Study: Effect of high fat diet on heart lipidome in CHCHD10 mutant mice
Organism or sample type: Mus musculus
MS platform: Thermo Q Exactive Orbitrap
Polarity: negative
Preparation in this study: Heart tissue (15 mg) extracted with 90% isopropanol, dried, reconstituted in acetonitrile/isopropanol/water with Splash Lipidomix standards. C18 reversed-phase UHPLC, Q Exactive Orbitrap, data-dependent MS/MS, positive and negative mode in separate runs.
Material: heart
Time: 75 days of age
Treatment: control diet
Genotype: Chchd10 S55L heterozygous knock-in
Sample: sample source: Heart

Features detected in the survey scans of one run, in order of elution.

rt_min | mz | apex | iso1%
21.54 | 807.4381 | 4.9e4 | -
21.54 | 876.6135 | 4.3e4 | -
21.56 | 706.5608 | 5.3e5 | 39
21.56 | 592.5656 | 4.1e5 | 50
21.56 | 644.5964 | 2.2e5 | 38
21.56 | 737.4904 | 1.1e5 | 37
21.56 | 755.4073 | 9.3e4 | 40
21.56 | 596.5632 | 6.7e4 | -
21.56 | 739.5731 | 5.5e4 | -
21.56 | 918.7605 | 5.3e4 | 63
21.56 | 727.4614 | 5.0e4 | -
21.56 | 718.6016 | 4.1e4 | -
21.56 | 932.7758 | 4.1e4 | -
21.57 | 1033.7482 | 3.1e5 | 76
21.57 | 804.5818 | 1.5e5 | 69
21.57 | 769.4648 | 9.4e4 | -
21.57 | 836.6161 | 9.2e4 | 66
21.57 | 753.4095 | 7.9e4 | -
21.57 | 805.4414 | 6.8e4 | -
21.57 | 1172.7862 | 4.5e4 | -
21.57 | 670.6003 | 4.2e4 | -
21.59 | 824.5803 | 1.6e5 | 46
21.59 | 841.5709 | 1.2e5 | 35
21.59 | 623.5782 | 1.2e5 | -
21.59 | 830.6741 | 1.0e5 | -
21.59 | 815.5545 | 9.5e4 | 44
21.59 | 743.4476 | 9.2e4 | 45
21.59 | 879.6455 | 8.4e4 | -
21.59 | 892.5658 | 5.2e4 | -
21.61 | 885.7074 | 2.5e5 | 63
21.61 | 622.5784 | 1.7e5 | -
21.61 | 956.6584 | 8.5e4 | 58
21.61 | 953.6970 | 6.0e4 | 56
21.63 | 798.5638 | 1.2e5 | 42
21.63 | 763.5067 | 9.3e4 | -
21.63 | 905.6613 | 9.1e4 | 52
21.63 | 864.6626 | 8.8e4 | -
21.63 | 720.3712 | 8.3e4 | 47
21.63 | 865.6769 | 4.6e4 | -
21.65 | 847.6925 | 4.9e5 | 56
21.65 | 618.5811 | 2.7e5 | 43
21.65 | 938.6863 | 1.5e5 | 64
21.65 | 891.6855 | 9.5e4 | 51
21.65 | 784.6227 | 9.2e4 | -
21.65 | 1467.9802 | 5.3e4 | -
21.65 | 624.5793 | 5.0e4 | -
21.67 | 872.6392 | 3.8e5 | 62
21.67 | 1012.6569 | 2.7e5 | 42
21.67 | 874.7005 | 2.4e5 | 54
21.67 | 832.6463 | 2.0e5 | 76
21.67 | 910.6612 | 1.7e5 | -
21.67 | 989.6510 | 1.4e5 | 67
21.67 | 805.6700 | 7.7e4 | 62
21.67 | 686.5774 | 6.0e4 | -
21.67 | 878.5933 | 4.7e4 | -
21.67 | 1072.6038 | 4.7e4 | -
21.69 | 995.6672 | 5.5e5 | 57
21.69 | 961.6596 | 2.9e5 | 52
21.69 | 1007.7330 | 2.4e5 | 56
21.69 | 911.6619 | 2.3e5 | 39
21.69 | 749.5891 | 2.0e5 | 60
21.69 | 943.6528 | 1.8e5 | -
21.69 | 985.6378 | 1.3e5 | 53
21.69 | 1000.7712 | 1.2e5 | 68
21.69 | 1004.6184 | 1.2e5 | 51
21.69 | 1029.6470 | 9.7e4 | 39
21.69 | 1046.6330 | 9.6e4 | 57
21.69 | 1080.6434 | 9.2e4 | 60
21.69 | 1147.7805 | 7.9e4 | 100
21.69 | 1011.6398 | 7.1e4 | -
21.69 | 214.9257 | 7.0e4 | -
21.69 | 826.5937 | 5.9e4 | 49
21.69 | 1068.7556 | 5.7e4 | 79
21.69 | 1057.6360 | 5.7e4 | 72
21.69 | 812.6169 | 5.7e4 | 72
21.69 | 1007.6211 | 5.6e4 | 69
21.69 | 960.6424 | 5.2e4 | -
21.69 | 1097.6337 | 4.4e4 | -
21.71 | 799.6642 | 4.6e5 | 62
21.71 | 917.6513 | 3.3e5 | 56
21.71 | 1063.6559 | 1.4e5 | 75
21.71 | 1002.6279 | 9.6e4 | 36
21.71 | 973.6734 | 6.7e4 | 72
21.71 | 1125.8627 | 5.1e4 | 57
21.71 | 903.7194 | 4.2e4 | 67
21.73 | 934.6404 | 2.1e5 | 53
21.73 | 1072.7599 | 6.2e4 | 62
21.73 | 843.5908 | 5.0e4 | -
21.73 | 907.6229 | 5.0e4 | -
21.75 | 740.6434 | 4.2e4 | 61
21.77 | 982.6741 | 4.9e4 | 59
21.79 | 914.6881 | 3.9e5 | 61
21.79 | 832.6651 | 1.1e5 | 32
21.79 | 931.6805 | 4.8e4 | 72
21.79 | 1019.6183 | 4.6e4 | 47
21.79 | 807.4257 | 4.5e4 | -
21.81 | 710.6323 | 3.1e5 | 52
21.81 | 872.6851 | 1.4e5 | 59
21.83 | 727.6221 | 2.9e5 | 51
21.83 | 700.6027 | 1.1e5 | -
21.83 | 1057.7498 | 1.0e5 | 68
21.83 | 1052.7704 | 4.2e4 | 89
21.85 | 785.6252 | 4.5e4 | -
21.85 | 894.6225 | 4.4e4 | 55
21.87 | 640.5900 | 3.2e5 | 46
21.87 | 657.5810 | 2.7e5 | 41
21.87 | 765.6263 | 9.5e4 | 50
21.87 | 674.5872 | 8.1e4 | -
21.89 | 800.6194 | 4.3e5 | 52
21.89 | 850.6345 | 3.4e5 | 47
21.89 | 701.6061 | 2.8e5 | 41
21.89 | 684.6166 | 2.4e5 | 52
21.89 | 774.6032 | 1.6e5 | 47
21.89 | 771.6404 | 1.2e5 | 53
21.89 | 868.6080 | 5.4e4 | 62
21.89 | 885.5967 | 4.3e4 | -
21.91 | 694.5927 | 5.1e4 | -
21.93 | 704.6215 | 1.7e5 | 60
21.93 | 721.6114 | 1.3e5 | 60
21.93 | 720.5769 | 1.1e5 | 47
21.93 | 984.7408 | 6.4e4 | 60
21.95 | 791.6416 | 7.6e4 | -
21.95 | 606.5819 | 6.3e4 | 37
21.97 | 902.6879 | 1.0e5 | 55
21.99 | 862.7105 | 4.2e5 | 23
21.99 | 879.7016 | 8.0e4 | 29
21.99 | 992.6647 | 6.5e4 | 47
22.01 | 846.6583 | 5.1e5 | 56
22.01 | 924.6769 | 2.8e5 | 60
22.01 | 746.5933 | 2.5e5 | 50
22.01 | 826.6345 | 2.0e5 | 43
22.01 | 632.5968 | 1.2e5 | 48
22.01 | 792.5859 | 8.2e4 | 59
22.01 | 757.4641 | 7.3e4 | 51
22.01 | 930.6989 | 6.1e4 | -
22.01 | 717.7138 | 6.1e4 | 46
22.01 | 793.4412 | 5.9e4 | 40
22.01 | 810.6841 | 5.4e4 | 61
22.01 | 1167.7835 | 5.3e4 | 45
22.01 | 975.6757 | 4.6e4 | 56
22.01 | 914.6442 | 4.5e4 | 44
22.03 | 705.5770 | 3.9e5 | 48
22.03 | 751.5678 | 1.8e5 | 59
22.03 | 941.7012 | 1.4e5 | 43
22.03 | 958.6870 | 5.7e4 | 53
22.03 | 591.5799 | 4.4e4 | -
22.05 | 1036.7685 | 3.0e5 | 40
22.05 | 1120.7425 | 5.0e4 | -
22.09 | 1123.7810 | 3.2e5 | 69
22.09 | 1077.7360 | 8.2e4 | 60
22.11 | 1035.7648 | 4.6e5 | -
22.11 | 1149.7966 | 1.7e5 | 71
22.11 | 492.1095 | 1.1e5 | 28
22.11 | 1094.7270 | 9.4e4 | 63
22.11 | 754.6576 | 8.2e4 | 55
22.11 | 983.7335 | 6.9e4 | -
22.11 | 1059.7639 | 5.3e4 | 63
22.11 | 744.6283 | 5.1e4 | -
22.11 | 810.4035 | 4.6e4 | -
22.11 | 724.6470 | 4.3e4 | -
22.13 | 1193.7986 | 1.5e5 | 66
22.13 | 797.3836 | 1.5e5 | 35
22.13 | 782.3893 | 1.1e5 | -
22.13 | 784.3864 | 9.8e4 | 41
22.13 | 1028.7698 | 8.7e4 | 77
22.13 | 601.8964 | 7.4e4 | -
22.13 | 741.6383 | 5.1e4 | -
22.13 | 1391.9002 | 4.3e4 | 99
22.15 | 634.8820 | 3.2e5 | 41
22.15 | 602.8923 | 1.8e5 | 43
22.15 | 633.8862 | 1.6e5 | -
22.15 | 632.8870 | 1.5e5 | -
22.15 | 340.2033 | 1.3e5 | -
22.15 | 379.1563 | 8.3e4 | -
22.15 | 1054.7857 | 6.8e4 | 85
22.15 | 570.9018 | 6.2e4 | 41
22.15 | 299.9192 | 4.7e4 | -
22.15 | 1061.7783 | 4.5e4 | -
22.15 | 1103.7519 | 4.5e4 | 65
22.17 | 771.4799 | 2.4e5 | 51
22.17 | 806.5980 | 1.8e5 | 57
22.17 | 807.4573 | 1.7e5 | 47
22.17 | 958.7906 | 1.2e5 | 70
22.17 | 972.8061 | 8.5e4 | 71
22.17 | 1099.7793 | 7.6e4 | 84
22.17 | 600.8967 | 7.0e4 | -
22.17 | 986.8222 | 6.6e4 | 65
22.17 | 781.5101 | 5.9e4 | -
22.17 | 852.6479 | 4.6e4 | 69
22.17 | 1215.7801 | 4.4e4 | -
22.17 | 1331.2145 | 4.4e4 | 79
22.19 | 646.6119 | 3.2e5 | 49
22.19 | 686.5997 | 2.3e5 | -
22.19 | 791.5394 | 1.6e5 | -
22.19 | 833.7004 | 1.2e5 | 62
22.19 | 396.1463 | 1.2e5 | 22
22.19 | 814.6325 | 1.1e5 | 48
22.19 | 745.6317 | 8.9e4 | 59
22.19 | 393.1721 | 8.0e4 | -
22.19 | 736.6477 | 5.5e4 | 50
